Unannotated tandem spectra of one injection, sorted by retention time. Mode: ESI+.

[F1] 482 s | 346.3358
[109.100,28%]
[95.085,46%]
[93.069,27%]
[91.054,28%]
[89.059,100%]
[87.043,30%]
[81.069,39%]
[77.038,27%]
[71.085,52%]
[69.070,40%]
[67.054,36%]
[64.927,43%]
[62.929,84%]
[60.044,28%]

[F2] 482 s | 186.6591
[95.085,32%]
[93.069,24%]
[91.054,23%]
[89.059,100%]
[83.085,30%]
[81.069,36%]
[79.054,21%]
[77.038,26%]
[71.085,42%]
[70.065,28%]
[69.070,40%]
[67.054,41%]
[64.927,31%]
[62.928,71%]

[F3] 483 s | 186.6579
[133.086,25%]
[109.100,27%]
[95.084,43%]
[89.059,89%]
[83.085,33%]
[81.069,35%]
[77.038,29%]
[71.085,49%]
[70.065,33%]
[69.069,36%]
[67.054,46%]
[64.927,36%]
[62.929,100%]
[60.044,49%]

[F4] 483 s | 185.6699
[119.085,26%]
[95.085,45%]
[91.053,34%]
[89.059,100%]
[83.085,38%]
[81.069,48%]
[79.054,32%]
[77.038,27%]
[71.085,46%]
[69.070,44%]
[67.054,49%]
[64.926,44%]
[62.929,96%]
[60.044,51%]

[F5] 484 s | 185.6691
[109.100,34%]
[95.085,57%]
[91.053,36%]
[89.059,100%]
[83.085,38%]
[81.069,45%]
[79.054,31%]
[71.085,56%]
[70.065,36%]
[69.069,41%]
[67.054,51%]
[64.927,49%]
[62.928,99%]
[60.044,56%]

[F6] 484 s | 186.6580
[119.085,32%]
[95.085,40%]
[91.053,31%]
[89.059,100%]
[85.100,29%]
[83.085,34%]
[81.069,44%]
[71.085,49%]
[70.065,30%]
[69.070,41%]
[67.053,39%]
[64.927,37%]
[62.929,84%]
[60.044,52%]

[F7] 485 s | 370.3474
[109.100,29%]
[95.085,61%]
[91.053,29%]
[89.059,100%]
[85.101,28%]
[83.085,29%]
[81.069,47%]
[71.085,52%]
[70.065,26%]
[69.069,48%]
[67.054,42%]
[64.927,35%]
[62.928,85%]
[60.044,39%]

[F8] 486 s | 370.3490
[119.084,28%]
[109.101,30%]
[95.085,37%]
[89.059,100%]
[83.085,34%]
[81.069,39%]
[71.085,43%]
[71.049,26%]
[70.065,31%]
[69.069,43%]
[67.054,52%]
[64.927,33%]
[62.929,84%]
[60.044,36%]

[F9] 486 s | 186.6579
[119.085,31%]
[95.085,40%]
[91.054,34%]
[89.059,100%]
[85.101,31%]
[83.085,30%]
[81.069,48%]
[77.038,29%]
[71.085,49%]
[69.069,50%]
[67.054,44%]
[64.926,36%]
[62.929,98%]
[60.044,37%]

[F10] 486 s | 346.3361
[119.084,32%]
[95.085,58%]
[91.054,28%]
[89.059,100%]
[87.044,27%]
[83.085,37%]
[81.069,52%]
[77.038,36%]
[71.085,41%]
[70.065,32%]
[69.070,47%]
[67.053,37%]
[64.926,38%]
[62.929,93%]

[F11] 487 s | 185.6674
[119.084,36%]
[95.085,42%]
[91.054,33%]
[89.059,100%]
[83.085,34%]
[81.069,52%]
[79.054,31%]
[73.028,31%]
[71.085,44%]
[69.070,48%]
[67.054,48%]
[64.926,38%]
[62.929,96%]
[60.044,33%]

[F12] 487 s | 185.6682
[109.100,31%]
[95.085,43%]
[93.070,27%]
[91.054,25%]
[89.059,100%]
[87.044,26%]
[81.069,42%]
[77.038,31%]
[71.085,39%]
[70.065,26%]
[69.069,42%]
[67.054,38%]
[64.927,34%]
[62.929,80%]

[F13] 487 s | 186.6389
[119.073,30%]
[109.089,34%]
[95.076,51%]
[91.044,37%]
[89.050,100%]
[83.077,33%]
[81.061,51%]
[77.031,30%]
[73.021,29%]
[71.078,52%]
[69.063,46%]
[67.047,48%]
[64.920,39%]
[62.922,95%]

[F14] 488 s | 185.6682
[109.100,27%]
[95.085,52%]
[89.059,100%]
[87.043,26%]
[83.085,36%]
[81.069,42%]
[77.038,27%]
[71.085,37%]
[70.065,28%]
[69.069,43%]
[67.054,38%]
[64.927,39%]
[62.929,83%]
[60.044,27%]

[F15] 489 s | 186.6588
[119.084,24%]
[95.085,34%]
[91.053,23%]
[89.060,87%]
[83.085,31%]
[81.069,33%]
[77.038,30%]
[73.027,23%]
[71.085,34%]
[70.065,28%]
[69.069,36%]
[67.053,31%]
[64.926,33%]
[62.929,100%]

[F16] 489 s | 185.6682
[133.085,26%]
[109.100,28%]
[95.085,42%]
[91.054,28%]
[89.059,100%]
[83.085,25%]
[81.069,49%]
[77.038,28%]
[73.028,24%]
[71.085,45%]
[69.070,37%]
[67.054,39%]
[64.927,36%]
[62.929,79%]

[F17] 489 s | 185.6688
[119.085,25%]
[109.100,26%]
[95.085,41%]
[91.054,24%]
[89.059,100%]
[87.044,23%]
[83.085,25%]
[81.069,45%]
[71.085,41%]
[70.065,29%]
[69.069,34%]
[67.054,39%]
[64.927,35%]
[62.929,86%]

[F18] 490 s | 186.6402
[119.073,25%]
[107.074,25%]
[95.076,49%]
[89.051,100%]
[85.092,26%]
[83.077,26%]
[81.062,37%]
[77.030,26%]
[71.079,51%]
[70.059,27%]
[69.063,41%]
[67.048,42%]
[64.921,39%]
[62.923,71%]

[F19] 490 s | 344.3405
[109.101,28%]
[95.085,40%]
[91.054,27%]
[89.059,100%]
[85.101,29%]
[83.085,33%]
[81.070,49%]
[79.054,29%]
[71.085,47%]
[70.065,26%]
[69.069,43%]
[67.054,50%]
[64.927,34%]
[62.928,84%]

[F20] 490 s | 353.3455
[119.084,26%]
[109.100,22%]
[95.085,41%]
[91.054,26%]
[89.059,100%]
[83.085,29%]
[81.069,41%]
[73.028,22%]
[71.085,38%]
[70.065,23%]
[69.069,36%]
[67.054,43%]
[64.927,27%]
[62.928,75%]

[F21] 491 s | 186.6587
[119.084,27%]
[109.100,32%]
[95.085,52%]
[89.059,100%]
[87.044,29%]
[83.085,33%]
[81.069,48%]
[77.039,28%]
[71.085,47%]
[70.064,28%]
[69.070,39%]
[67.054,51%]
[64.926,39%]
[62.928,83%]

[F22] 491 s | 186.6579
[119.085,34%]
[109.100,43%]
[95.085,46%]
[91.053,32%]
[89.059,100%]
[83.085,33%]
[81.069,52%]
[79.054,37%]
[71.085,46%]
[70.065,34%]
[69.069,54%]
[67.054,44%]
[64.926,41%]
[62.929,94%]

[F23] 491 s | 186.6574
[109.100,21%]
[95.085,44%]
[91.054,31%]
[89.059,100%]
[87.044,23%]
[83.085,30%]
[81.069,38%]
[77.038,24%]
[71.085,39%]
[70.065,35%]
[69.070,30%]
[67.054,51%]
[64.927,43%]
[62.929,89%]

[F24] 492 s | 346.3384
[109.101,27%]
[95.085,47%]
[93.069,26%]
[91.053,34%]
[89.059,96%]
[83.085,34%]
[81.069,51%]
[79.054,25%]
[71.085,51%]
[70.065,29%]
[69.069,47%]
[67.053,43%]
[64.926,38%]
[62.929,100%]

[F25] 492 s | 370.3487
[119.084,29%]
[109.101,30%]
[95.085,44%]
[89.059,100%]
[83.085,31%]
[81.070,51%]
[77.038,37%]
[73.028,28%]
[71.085,62%]
[70.065,31%]
[69.070,40%]
[67.054,50%]
[64.927,36%]
[62.929,100%]

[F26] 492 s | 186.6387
[119.073,32%]
[95.076,65%]
[91.045,30%]
[89.050,100%]
[83.077,41%]
[81.061,46%]
[79.046,31%]
[77.031,30%]
[71.078,52%]
[70.058,35%]
[69.063,47%]
[67.047,48%]
[64.920,42%]
[62.922,98%]

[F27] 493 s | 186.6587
[119.084,25%]
[95.085,39%]
[91.054,27%]
[89.059,100%]
[87.044,25%]
[83.085,31%]
[81.069,45%]
[77.038,34%]
[71.085,42%]
[70.065,28%]
[69.070,48%]
[67.054,37%]
[64.926,37%]
[62.929,99%]

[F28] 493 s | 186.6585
[133.085,28%]
[95.084,49%]
[91.054,35%]
[89.059,100%]
[87.044,29%]
[83.085,32%]
[81.069,49%]
[77.038,32%]
[71.085,48%]
[70.065,32%]
[69.070,43%]
[67.053,45%]
[64.927,38%]
[62.929,91%]

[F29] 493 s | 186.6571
[109.100,25%]
[95.085,38%]
[93.069,22%]
[91.054,23%]
[89.059,100%]
[83.085,27%]
[81.069,41%]
[79.054,24%]
[71.085,44%]
[70.065,23%]
[69.070,40%]
[67.054,40%]
[64.926,29%]
[62.929,75%]

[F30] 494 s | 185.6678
[133.086,26%]
[119.085,28%]
[109.100,27%]
[95.084,52%]
[89.059,100%]
[83.085,36%]
[81.069,50%]
[79.054,26%]
[71.085,51%]
[70.065,25%]
[69.070,41%]
[67.054,45%]
[64.927,37%]
[62.929,97%]

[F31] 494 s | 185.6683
[109.100,35%]
[95.085,42%]
[89.059,100%]
[87.043,28%]
[83.085,34%]
[81.069,51%]
[77.038,38%]
[73.027,29%]
[71.085,46%]
[70.065,31%]
[69.069,41%]
[67.054,60%]
[64.927,34%]
[62.929,100%]

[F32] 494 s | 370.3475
[133.085,28%]
[95.085,40%]
[89.059,100%]
[83.085,32%]
[81.069,44%]
[79.053,28%]
[77.038,27%]
[71.085,48%]
[71.048,27%]
[70.065,31%]
[69.069,41%]
[67.053,32%]
[64.927,43%]
[62.929,96%]

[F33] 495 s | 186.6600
[109.100,31%]
[95.085,52%]
[91.053,34%]
[89.059,100%]
[83.085,34%]
[81.070,44%]
[73.028,26%]
[71.085,53%]
[71.049,27%]
[70.065,30%]
[69.069,35%]
[67.054,53%]
[64.927,48%]
[62.928,96%]

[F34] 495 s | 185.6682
[97.100,26%]
[95.085,45%]
[91.054,28%]
[89.059,100%]
[83.085,23%]
[81.069,47%]
[77.038,29%]
[73.028,32%]
[71.085,45%]
[70.065,30%]
[69.069,40%]
[67.054,40%]
[64.927,34%]
[62.929,91%]

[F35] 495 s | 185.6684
[133.086,24%]
[109.100,29%]
[95.085,46%]
[91.054,34%]
[89.059,100%]
[83.085,23%]
[81.070,42%]
[79.054,25%]
[77.038,25%]
[71.085,51%]
[69.069,39%]
[67.054,46%]
[64.927,41%]
[62.929,90%]

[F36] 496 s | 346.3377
[109.100,30%]
[95.084,52%]
[91.054,29%]
[89.059,100%]
[83.085,24%]
[81.069,42%]
[79.054,27%]
[77.038,27%]
[71.085,57%]
[70.065,34%]
[69.069,46%]
[67.054,47%]
[64.927,45%]
[62.929,99%]

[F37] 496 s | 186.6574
[109.100,32%]
[95.085,37%]
[91.053,30%]
[89.059,100%]
[83.085,31%]
[81.069,40%]
[79.054,26%]
[77.038,27%]
[71.085,47%]
[70.065,31%]
[69.070,46%]
[67.054,41%]
[64.927,43%]
[62.929,98%]

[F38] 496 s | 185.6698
[95.085,41%]
[91.054,24%]
[89.059,100%]
[85.100,25%]
[81.069,35%]
[79.054,24%]
[77.038,29%]
[73.028,26%]
[71.085,46%]
[70.065,29%]
[69.070,52%]
[67.054,46%]
[64.927,35%]
[62.929,89%]

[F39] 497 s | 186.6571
[133.085,24%]
[95.085,46%]
[93.069,30%]
[91.054,34%]
[89.059,91%]
[83.085,28%]
[81.069,44%]
[79.054,30%]
[77.038,27%]
[71.085,38%]
[69.070,43%]
[67.053,53%]
[64.927,39%]
[62.929,100%]

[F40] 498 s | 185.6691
[184.072,24%]
[95.085,38%]
[91.054,30%]
[89.059,100%]
[83.084,25%]
[81.070,41%]
[77.038,31%]
[73.028,25%]
[71.085,44%]
[70.065,29%]
[69.070,36%]
[67.054,38%]
[64.926,44%]
[62.929,80%]

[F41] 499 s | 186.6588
[109.100,27%]
[95.085,33%]
[89.059,100%]
[87.044,24%]
[85.100,24%]
[83.085,32%]
[81.069,32%]
[77.038,23%]
[71.085,36%]
[70.065,28%]
[69.070,49%]
[67.053,40%]
[64.927,35%]
[62.928,74%]

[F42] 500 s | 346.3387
[95.085,40%]
[91.054,27%]
[89.059,100%]
[87.043,23%]
[83.085,23%]
[81.070,41%]
[79.054,24%]
[77.038,32%]
[73.028,25%]
[71.085,35%]
[69.069,37%]
[67.053,40%]
[64.927,36%]
[62.929,97%]

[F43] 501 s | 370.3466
[95.085,39%]
[91.054,23%]
[89.060,100%]
[83.085,32%]
[81.069,34%]
[79.053,23%]
[77.038,23%]
[73.028,23%]
[71.085,40%]
[70.065,33%]
[69.069,40%]
[67.053,45%]
[64.927,43%]
[62.929,76%]

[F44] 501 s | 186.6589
[109.101,31%]
[95.085,38%]
[93.070,22%]
[91.054,25%]
[89.059,100%]
[83.085,31%]
[81.069,40%]
[79.054,28%]
[77.038,35%]
[71.085,38%]
[69.070,36%]
[67.054,39%]
[64.926,37%]
[62.928,92%]

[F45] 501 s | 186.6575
[109.100,29%]
[95.085,53%]
[91.054,30%]
[89.059,100%]
[81.069,40%]
[79.054,28%]
[77.038,32%]
[71.085,40%]
[71.048,29%]
[70.064,32%]
[69.069,44%]
[67.053,46%]
[64.927,50%]
[62.929,98%]

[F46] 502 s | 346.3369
[95.085,42%]
[89.059,99%]
[87.044,27%]
[85.101,26%]
[83.085,32%]
[81.069,50%]
[79.054,28%]
[77.038,27%]
[71.085,46%]
[70.065,33%]
[69.069,42%]
[67.053,47%]
[64.927,40%]
[62.929,100%]

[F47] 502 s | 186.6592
[133.086,27%]
[109.100,30%]
[95.085,47%]
[91.054,31%]
[89.059,100%]
[87.044,30%]
[83.085,27%]
[81.069,44%]
[77.038,29%]
[71.085,48%]
[69.070,55%]
[67.054,40%]
[64.927,42%]
[62.929,91%]

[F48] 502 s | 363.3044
[109.090,26%]
[95.076,51%]
[89.051,90%]
[87.035,25%]
[83.077,28%]
[81.062,44%]
[79.047,27%]
[77.031,26%]
[71.078,42%]
[70.059,27%]
[69.063,40%]
[67.047,30%]
[64.921,35%]
[62.923,100%]

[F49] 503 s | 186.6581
[109.100,27%]
[95.085,50%]
[89.059,100%]
[83.085,36%]
[81.070,40%]
[77.038,32%]
[73.028,25%]
[71.085,40%]
[70.065,31%]
[69.069,38%]
[67.054,51%]
[64.927,45%]
[62.929,100%]
[60.081,24%]

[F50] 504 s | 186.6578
[109.100,28%]
[95.085,47%]
[93.069,26%]
[91.054,27%]
[89.059,91%]
[83.085,29%]
[81.069,45%]
[77.038,27%]
[71.085,56%]
[70.065,25%]
[69.069,48%]
[67.054,42%]
[64.927,38%]
[62.929,100%]

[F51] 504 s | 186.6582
[95.085,41%]
[89.060,100%]
[87.043,31%]
[83.085,33%]
[81.069,41%]
[79.053,28%]
[77.038,29%]
[71.085,45%]
[71.049,27%]
[70.065,35%]
[69.069,43%]
[67.054,44%]
[64.927,40%]
[62.929,95%]

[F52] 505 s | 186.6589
[109.100,36%]
[95.084,45%]
[91.054,30%]
[89.059,97%]
[83.085,32%]
[81.069,46%]
[79.054,29%]
[77.038,28%]
[71.085,43%]
[70.065,25%]
[69.069,44%]
[67.053,47%]
[64.927,39%]
[62.929,100%]

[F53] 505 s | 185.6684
[109.100,29%]
[95.085,46%]
[93.069,24%]
[91.054,25%]
[89.059,100%]
[83.085,37%]
[81.070,41%]
[79.054,28%]
[77.038,31%]
[71.085,32%]
[69.069,37%]
[67.054,43%]
[64.927,35%]
[62.929,84%]

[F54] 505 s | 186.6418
[109.090,36%]
[95.076,46%]
[91.045,32%]
[89.051,95%]
[83.077,32%]
[81.062,52%]
[79.046,36%]
[73.021,29%]
[71.078,43%]
[70.058,30%]
[69.063,43%]
[67.047,48%]
[64.921,45%]
[62.923,100%]

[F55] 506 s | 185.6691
[133.087,25%]
[109.100,26%]
[95.085,44%]
[91.053,31%]
[89.059,92%]
[81.069,43%]
[79.054,32%]
[77.038,24%]
[71.085,49%]
[70.065,35%]
[69.070,49%]
[67.054,49%]
[64.927,40%]
[62.929,100%]

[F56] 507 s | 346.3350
[109.100,27%]
[95.085,53%]
[91.054,32%]
[89.059,100%]
[87.043,26%]
[83.085,45%]
[81.069,48%]
[77.038,35%]
[71.085,53%]
[70.065,27%]
[69.070,47%]
[67.054,42%]
[64.927,41%]
[62.929,95%]

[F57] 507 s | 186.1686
[109.100,28%]
[95.085,50%]
[93.069,28%]
[89.059,90%]
[87.044,31%]
[83.085,34%]
[81.069,40%]
[73.028,29%]
[71.085,48%]
[70.065,38%]
[69.069,40%]
[67.054,47%]
[64.926,42%]
[62.928,100%]

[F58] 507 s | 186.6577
[133.086,27%]
[109.100,27%]
[95.085,45%]
[91.053,26%]
[89.059,91%]
[83.085,28%]
[81.069,52%]
[79.053,28%]
[71.085,38%]
[70.065,28%]
[69.070,41%]
[67.054,44%]
[64.926,43%]
[62.929,100%]

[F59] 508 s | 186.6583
[133.087,22%]
[109.101,25%]
[95.085,40%]
[89.059,80%]
[83.085,29%]
[81.070,43%]
[79.054,25%]
[77.038,33%]
[73.028,24%]
[71.085,34%]
[69.069,43%]
[67.054,41%]
[64.927,33%]
[62.928,100%]

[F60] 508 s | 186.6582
[109.100,29%]
[107.085,24%]
[95.085,43%]
[91.054,28%]
[89.059,100%]
[83.085,36%]
[81.070,42%]
[77.038,28%]
[73.028,26%]
[71.085,44%]
[69.069,39%]
[67.054,48%]
[64.927,48%]
[62.929,90%]

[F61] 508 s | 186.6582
[109.101,32%]
[107.085,25%]
[95.085,45%]
[89.059,100%]
[87.043,28%]
[83.085,33%]
[81.070,37%]
[77.038,27%]
[71.085,49%]
[70.065,32%]
[69.069,40%]
[67.054,42%]
[64.927,45%]
[62.929,94%]

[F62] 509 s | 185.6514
[109.090,34%]
[95.076,33%]
[91.046,27%]
[89.051,98%]
[83.077,28%]
[81.062,35%]
[77.031,27%]
[73.021,25%]
[71.079,58%]
[71.042,24%]
[69.063,45%]
[67.047,49%]
[64.920,40%]
[62.923,100%]

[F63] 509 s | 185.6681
[133.086,25%]
[109.100,28%]
[95.084,39%]
[91.053,31%]
[89.059,91%]
[83.085,26%]
[81.069,50%]
[79.053,24%]
[71.085,51%]
[70.064,24%]
[69.069,38%]
[67.054,42%]
[64.926,33%]
[62.928,100%]

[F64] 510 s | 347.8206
[109.100,28%]
[95.085,35%]
[91.054,26%]
[89.059,100%]
[83.085,33%]
[81.069,40%]
[77.038,23%]
[71.085,33%]
[71.049,22%]
[70.065,28%]
[69.070,36%]
[67.054,39%]
[64.927,41%]
[62.929,97%]

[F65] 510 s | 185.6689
[95.085,49%]
[93.069,25%]
[91.054,31%]
[89.060,100%]
[85.101,32%]
[83.085,30%]
[81.069,49%]
[77.038,28%]
[71.085,51%]
[70.065,29%]
[69.069,47%]
[67.053,49%]
[64.927,45%]
[62.929,98%]

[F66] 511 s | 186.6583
[109.101,28%]
[95.085,44%]
[91.054,26%]
[89.059,100%]
[87.044,26%]
[83.084,29%]
[81.069,40%]
[79.054,22%]
[77.038,23%]
[71.085,44%]
[69.070,46%]
[67.054,42%]
[64.927,34%]
[62.929,88%]

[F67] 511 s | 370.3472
[95.085,41%]
[91.053,24%]
[89.059,100%]
[87.044,25%]
[83.085,34%]
[81.069,42%]
[77.038,25%]
[71.085,41%]
[71.048,21%]
[70.065,24%]
[69.069,45%]
[67.054,37%]
[64.926,41%]
[62.928,99%]

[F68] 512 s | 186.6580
[149.022,28%]
[109.100,29%]
[95.085,40%]
[89.059,100%]
[83.085,33%]
[81.069,38%]
[79.054,23%]
[77.038,25%]
[71.085,46%]
[70.065,27%]
[69.069,41%]
[67.054,33%]
[64.927,39%]
[62.929,98%]

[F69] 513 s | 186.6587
[149.023,32%]
[133.086,24%]
[95.085,41%]
[91.053,25%]
[89.059,100%]
[83.085,24%]
[81.069,37%]
[77.038,26%]
[71.085,41%]
[70.065,25%]
[69.069,45%]
[67.054,40%]
[64.927,40%]
[62.928,96%]

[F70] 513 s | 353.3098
[149.008,40%]
[133.073,25%]
[95.075,49%]
[91.045,25%]
[89.050,100%]
[83.076,34%]
[81.061,50%]
[77.031,27%]
[71.078,60%]
[70.058,29%]
[69.063,47%]
[67.047,52%]
[64.921,48%]
[62.922,99%]

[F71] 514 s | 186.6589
[149.023,29%]
[133.086,28%]
[109.100,29%]
[95.085,43%]
[91.054,27%]
[89.059,100%]
[83.085,30%]
[81.069,42%]
[71.085,55%]
[70.065,33%]
[69.069,43%]
[67.054,38%]
[64.927,46%]
[62.929,99%]

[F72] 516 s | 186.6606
[109.101,31%]
[95.085,37%]
[91.054,29%]
[89.059,100%]
[87.043,27%]
[83.085,27%]
[81.069,37%]
[79.054,26%]
[71.085,42%]
[70.065,33%]
[69.069,43%]
[67.054,40%]
[64.927,36%]
[62.929,95%]

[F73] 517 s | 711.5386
[109.100,22%]
[95.085,41%]
[91.053,29%]
[89.059,89%]
[87.044,23%]
[83.085,26%]
[81.069,39%]
[71.085,39%]
[70.065,26%]
[69.069,41%]
[67.054,37%]
[64.927,43%]
[62.929,100%]
[60.081,23%]

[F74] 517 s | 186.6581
[133.086,22%]
[109.100,25%]
[95.085,36%]
[91.054,27%]
[89.059,100%]
[83.085,26%]
[81.070,44%]
[77.038,29%]
[71.085,48%]
[70.065,28%]
[69.070,32%]
[67.054,34%]
[64.927,45%]
[62.928,96%]

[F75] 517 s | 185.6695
[133.086,27%]
[109.100,23%]
[95.085,37%]
[91.054,28%]
[89.059,84%]
[81.070,41%]
[77.038,28%]
[73.028,22%]
[71.085,41%]
[70.064,24%]
[69.070,33%]
[67.054,42%]
[64.926,35%]
[62.929,100%]

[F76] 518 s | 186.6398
[109.089,25%]
[95.076,40%]
[91.045,29%]
[89.051,100%]
[87.035,28%]
[83.077,27%]
[81.061,42%]
[71.078,39%]
[71.042,25%]
[70.058,30%]
[69.063,31%]
[67.047,38%]
[64.920,47%]
[62.922,100%]

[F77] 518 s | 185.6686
[95.085,42%]
[91.054,27%]
[89.059,93%]
[83.085,28%]
[81.069,33%]
[79.054,26%]
[77.038,23%]
[71.085,42%]
[70.065,26%]
[69.069,35%]
[67.054,45%]
[64.927,45%]
[62.928,100%]
[60.081,25%]

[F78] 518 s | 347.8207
[109.100,22%]
[95.085,44%]
[91.053,24%]
[89.059,84%]
[83.085,23%]
[81.069,33%]
[77.038,24%]
[71.085,47%]
[70.065,26%]
[69.069,44%]
[67.054,38%]
[64.926,43%]
[62.929,100%]
[60.081,23%]

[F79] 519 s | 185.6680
[109.100,22%]
[95.085,39%]
[91.054,25%]
[89.060,71%]
[83.085,19%]
[81.069,25%]
[77.038,21%]
[71.085,34%]
[70.065,21%]
[69.069,32%]
[67.054,38%]
[64.926,42%]
[62.929,100%]
[60.080,33%]

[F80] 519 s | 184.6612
[109.100,25%]
[95.085,46%]
[91.053,23%]
[89.059,91%]
[83.085,26%]
[81.069,40%]
[77.038,31%]
[71.085,44%]
[70.065,27%]
[69.069,31%]
[67.054,43%]
[64.926,39%]
[62.928,100%]
[60.080,50%]

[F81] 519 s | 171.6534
[109.100,23%]
[95.085,30%]
[89.059,85%]
[87.044,22%]
[81.069,32%]
[79.054,21%]
[77.038,23%]
[73.029,23%]
[71.085,28%]
[69.070,34%]
[67.054,35%]
[64.926,42%]
[62.929,100%]
[60.080,38%]

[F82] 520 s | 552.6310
[133.086,25%]
[109.100,20%]
[95.085,37%]
[89.059,61%]
[87.043,20%]
[83.085,25%]
[81.069,28%]
[77.038,21%]
[71.085,36%]
[69.070,25%]
[67.054,29%]
[64.927,39%]
[62.929,100%]
[60.081,41%]

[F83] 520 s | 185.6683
[95.085,37%]
[93.069,18%]
[91.054,22%]
[89.059,82%]
[83.085,20%]
[81.069,39%]
[77.038,18%]
[71.085,37%]
[71.049,18%]
[69.070,30%]
[67.054,24%]
[64.927,43%]
[62.929,100%]
[60.080,53%]

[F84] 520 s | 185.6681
[133.086,18%]
[95.085,25%]
[91.054,18%]
[89.059,67%]
[87.044,20%]
[81.069,28%]
[77.038,20%]
[71.085,27%]
[71.049,17%]
[69.069,25%]
[67.053,29%]
[64.927,45%]
[62.928,100%]
[60.080,41%]

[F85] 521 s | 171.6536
[95.085,20%]
[91.054,16%]
[89.059,65%]
[87.044,17%]
[81.069,22%]
[79.053,16%]
[77.038,19%]
[71.085,26%]
[71.049,16%]
[69.069,18%]
[67.054,24%]
[64.927,36%]
[62.929,100%]
[60.080,47%]

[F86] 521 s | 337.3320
[133.086,17%]
[95.085,22%]
[91.054,17%]
[89.059,63%]
[87.044,18%]
[81.069,21%]
[77.038,25%]
[71.085,34%]
[70.065,19%]
[69.069,21%]
[67.054,26%]
[64.927,36%]
[62.929,100%]
[60.080,56%]

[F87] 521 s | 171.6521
[133.086,15%]
[95.085,21%]
[89.059,62%]
[87.044,15%]
[81.069,16%]
[79.054,16%]
[77.038,16%]
[71.085,19%]
[70.065,15%]
[69.069,25%]
[67.054,21%]
[64.927,42%]
[62.929,100%]
[60.081,57%]

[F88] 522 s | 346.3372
[109.100,14%]
[95.084,21%]
[91.054,23%]
[89.059,60%]
[81.069,22%]
[79.054,15%]
[77.038,20%]
[71.085,29%]
[70.065,21%]
[69.069,23%]
[67.053,29%]
[64.927,41%]
[62.929,100%]
[60.080,49%]

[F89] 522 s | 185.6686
[95.084,15%]
[91.054,17%]
[89.059,67%]
[87.043,17%]
[81.069,18%]
[79.054,14%]
[77.038,13%]
[71.085,26%]
[70.065,16%]
[69.069,20%]
[67.053,27%]
[64.927,46%]
[62.928,100%]
[60.080,58%]

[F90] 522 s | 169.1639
[95.085,15%]
[91.053,17%]
[89.059,54%]
[87.043,18%]
[81.069,19%]
[77.038,16%]
[73.028,17%]
[71.085,24%]
[70.065,16%]
[69.069,26%]
[67.054,22%]
[64.927,42%]
[62.928,100%]
[60.080,43%]

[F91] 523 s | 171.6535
[95.084,20%]
[91.054,18%]
[89.059,63%]
[87.043,16%]
[81.070,20%]
[79.054,18%]
[77.038,18%]
[71.085,26%]
[70.064,18%]
[69.069,15%]
[67.054,21%]
[64.927,44%]
[62.929,100%]
[60.081,60%]

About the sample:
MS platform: 6540 Q-TOF LC/MS
Preparation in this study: Purified toxin standards analysed by reverse-phase LC-MS/MS on an Agilent 6540 Q-TOF.
Run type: standard
Material: azaspiracid AZA-6
Study: MetaboLights MTBLS599 - GNPS Marine toxins spectral database for dereplication purpose
Repository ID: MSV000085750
